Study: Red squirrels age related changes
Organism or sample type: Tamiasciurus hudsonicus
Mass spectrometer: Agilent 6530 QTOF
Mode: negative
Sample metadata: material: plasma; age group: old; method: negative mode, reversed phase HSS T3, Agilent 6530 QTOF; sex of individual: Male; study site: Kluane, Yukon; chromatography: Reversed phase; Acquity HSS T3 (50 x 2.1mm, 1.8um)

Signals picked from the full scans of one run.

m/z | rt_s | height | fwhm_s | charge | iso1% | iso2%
650.276 | 1327 | 9.6e3 | 5 | 1 | 45 | 15
415.166 | 1327 | 3.2e3 | 3 | - | - | -
466.300 | 1327 | 2.7e3 | 3 | - | - | -
365.231 | 1327 | 2.5e3 | 4 | - | - | -
817.574 | 1327 | 1.6e3 | 3 | - | - | -
504.310 | 1327 | 9.8e3 | 6 | 1 | 31 | -
669.422 | 1327 | 5.2e3 | 2 | 1 | 45 | -
401.290 | 1327 | 4.0e3 | 4 | 1 | 31 | -
227.201 | 1327 | 3.7e3 | 3 | - | - | -
213.186 | 1327 | 2.6e3 | 4 | - | - | -
701.447 | 1328 | 4.1e3 | 2 | 1 | 36 | 38
621.506 | 1328 | 4.5e3 | 3 | 1 | 44 | -
386.197 | 1328 | 4.0e3 | 3 | - | - | -
956.711 | 1328 | 3.9e3 | 2 | 1 | 80 | -
382.183 | 1328 | 3.2e3 | 7 | - | - | -
842.591 | 1329 | 9.4e3 | 4 | 1 | 57 | 15
953.563 | 1330 | 9.5e3 | 3 | 1 | 50 | 18
580.301 | 1330 | 5.4e3 | 5 | - | - | -
579.307 | 1330 | 5.2e3 | 5 | - | - | -
576.204 | 1330 | 4.8e3 | 3 | 1 | 35 | -
528.309 | 1330 | 2.7e3 | 5 | 1 | 34 | -
977.563 | 1330 | 6.7e3 | 3 | 1 | 50 | 18
249.185 | 1330 | 5.8e3 | 4 | - | - | -
410.140 | 1330 | 3.7e3 | 3 | - | - | -
490.297 | 1330 | 2.1e3 | 6 | - | - | -
674.277 | 1330 | 1.7e3 | 6 | - | - | -
441.319 | 1330 | 1.6e3 | 5 | - | - | -
293.211 | 1330 | 1.6e3 | 3 | - | - | -
469.317 | 1331 | 1.1e4 | 3 | 1 | 28 | 11
295.227 | 1331 | 9.8e3 | 3 | 1 | 20 | -
431.314 | 1331 | 8.5e3 | 3 | 1 | 27 | -
544.267 | 1331 | 6.3e3 | 4 | 1 | 27 | -
269.212 | 1331 | 3.7e3 | 6 | - | - | -
798.528 | 1331 | 2.1e3 | 5 | 1 | 45 | -
657.326 | 1331 | 1.6e3 | 8 | - | - | -
451.307 | 1331 | 5.1e3 | 3 | - | - | -
225.185 | 1331 | 4.7e3 | 4 | 1 | 17 | -
480.313 | 1331 | 4.4e3 | 4 | - | - | -
626.278 | 1331 | 4.3e3 | 4 | 1 | 41 | 15
463.281 | 1331 | 3.3e3 | 3 | - | - | -
399.187 | 1331 | 2.8e3 | 7 | - | - | -
608.320 | 1332 | 9.6e3 | 4 | 1 | 30 | -
351.252 | 1332 | 2.9e3 | 4 | 1 | 24 | -
421.293 | 1332 | 1.7e3 | 4 | 1 | 35 | -
546.320 | 1332 | 4.2e3 | 3 | - | - | -
397.293 | 1332 | 3.1e3 | 2 | - | - | -
333.220 | 1332 | 2.4e3 | 9 | - | - | -
366.265 | 1332 | 1.9e3 | 4 | - | - | -
349.238 | 1333 | 6.7e3 | 3 | 1 | 24 | -
570.318 | 1333 | 1.8e3 | 3 | - | - | -
257.212 | 1333 | 6.1e3 | 3 | - | - | -
213.186 | 1333 | 5.9e3 | 3 | - | - | -
375.254 | 1333 | 5.5e3 | 4 | 1 | 22 | -
700.306 | 1333 | 4.4e3 | 5 | 1 | 33 | -
887.561 | 1333 | 2.4e3 | 9 | - | - | -
379.269 | 1333 | 2.2e3 | 5 | - | - | -
624.287 | 1333 | 2.1e3 | 5 | 1 | 43 | -
623.302 | 1333 | 2.1e3 | 4 | - | - | -
595.385 | 1333 | 2.1e3 | 5 | - | - | -
281.174 | 1333 | 2.0e3 | 2 | - | - | -
694.286 | 1333 | 1.9e3 | 6 | - | - | -
952.621 | 1333 | 1.7e3 | 4 | - | - | -
622.290 | 1334 | 4.1e3 | 5 | - | - | -
119.908 | 1334 | 1.7e3 | 5 | - | - | -
342.116 | 1334 | 1.7e3 | 3 | - | - | -
599.320 | 1334 | 2.2e3 | 7 | - | - | -
507.332 | 1334 | 1.8e3 | 4 | 1 | 42 | -
215.032 | 1334 | 1.7e3 | 6 | - | - | -
381.260 | 1335 | 4.3e3 | 5 | 1 | 27 | -
882.587 | 1335 | 2.4e3 | 3 | - | - | -
593.275 | 1335 | 2.4e3 | 7 | - | - | -
285.207 | 1335 | 2.2e3 | 3 | - | - | -
497.310 | 1335 | 1.9e3 | 2 | - | - | -
465.304 | 1335 | 1.6e3 | 7 | - | - | -
580.318 | 1335 | 9.1e3 | 3 | 1 | 37 | 38
658.334 | 1335 | 4.4e3 | 3 | - | - | -
134.893 | 1335 | 3.4e3 | 5 | - | - | -
174.955 | 1335 | 3.1e3 | 5 | - | - | -
319.261 | 1335 | 3.0e3 | 3 | - | - | -
385.239 | 1335 | 2.7e3 | 3 | - | - | -
593.288 | 1335 | 2.0e3 | 4 | - | - | -
128.949 | 1335 | 1.9e3 | 5 | - | - | -
464.286 | 1336 | 3.1e3 | 6 | - | - | -
665.394 | 1336 | 2.0e3 | 4 | 1 | 43 | -
163.897 | 1336 | 1.9e3 | 5 | - | - | -
577.375 | 1336 | 1.1e4 | 3 | 1 | 43 | -
502.294 | 1336 | 7.7e3 | 4 | - | - | -
676.304 | 1336 | 5.4e3 | 2 | 1 | 38 | -
598.292 | 1336 | 5.2e3 | 3 | - | - | -
858.585 | 1336 | 4.6e3 | 3 | 1 | 57 | 22
376.157 | 1336 | 4.5e3 | 4 | - | - | -
670.288 | 1336 | 2.4e3 | 3 | - | - | -
411.299 | 1336 | 1.9e3 | 5 | - | - | -
744.288 | 1336 | 1.9e3 | 3 | - | - | -
928.621 | 1336 | 1.7e3 | 4 | - | - | -
666.280 | 1336 | 1.7e3 | 2 | - | - | -
361.237 | 1336 | 1.7e3 | 2 | - | - | -
614.347 | 1337 | 8.1e3 | 3 | - | - | -
612.262 | 1337 | 6.7e3 | 6 | 1 | 45 | -
461.327 | 1337 | 4.5e3 | 4 | 1 | 35 | -
